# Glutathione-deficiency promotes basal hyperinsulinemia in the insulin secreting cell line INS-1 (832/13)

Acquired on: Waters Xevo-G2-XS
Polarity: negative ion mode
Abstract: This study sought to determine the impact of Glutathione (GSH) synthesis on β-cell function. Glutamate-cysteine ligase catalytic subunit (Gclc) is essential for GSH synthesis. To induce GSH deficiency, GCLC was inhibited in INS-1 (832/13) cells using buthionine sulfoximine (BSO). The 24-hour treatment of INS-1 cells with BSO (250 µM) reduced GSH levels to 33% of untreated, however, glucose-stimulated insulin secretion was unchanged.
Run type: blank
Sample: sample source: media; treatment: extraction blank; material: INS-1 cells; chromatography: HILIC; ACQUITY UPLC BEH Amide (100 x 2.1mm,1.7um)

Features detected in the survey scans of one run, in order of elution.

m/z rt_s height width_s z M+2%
377.276 23 3.3e3 2 - -
413.167 23 3.1e3 1 - -
507.393 23 2.9e3 3 - -
377.075 24 2.5e4 2 - -
331.032 24 1.9e4 2 1 -
451.329 24 1.8e4 3 1 -
437.313 24 1.7e4 2 1 -
238.075 24 1.2e4 2 - -
412.972 24 9.2e3 2 - -
477.295 24 8.9e3 1 - -
462.208 24 6.7e3 2 - -
335.228 24 5.6e3 2 - -
1165.698 24 3.8e3 2 - -
391.159 24 3.7e3 2 - -
351.225 24 3.0e4 1 1 -
293.496 24 2.8e4 1 - -
534.268 24 1.4e4 2 1 -
271.988 24 8.3e3 2 - -
79.957 24 6.3e3 2 - -
506.209 24 4.0e3 1 - -
497.948 24 3.0e3 2 - -
404.224 24 9.0e3 2 1 -
383.248 24 7.0e3 2 - -
222.858 24 4.9e3 3 - -
374.149 24 4.7e3 2 - -
455.194 24 2.9e3 2 1 -
350.130 25 2.5e4 1 - -
553.291 25 2.4e4 1 - -
96.960 25 2.1e4 2 - -
346.117 25 1.6e4 1 - -
585.403 25 3.5e3 3 - -
613.326 25 3.5e3 3 - -
683.285 25 1.7e4 1 1 -
221.159 25 1.0e4 3 - -
573.215 25 9.5e3 2 1 -
192.069 25 5.4e3 2 - -
789.465 25 5.1e3 1 - -
807.448 25 4.6e3 2 - -
312.921 25 4.0e3 2 - -
805.453 25 3.4e3 1 - -
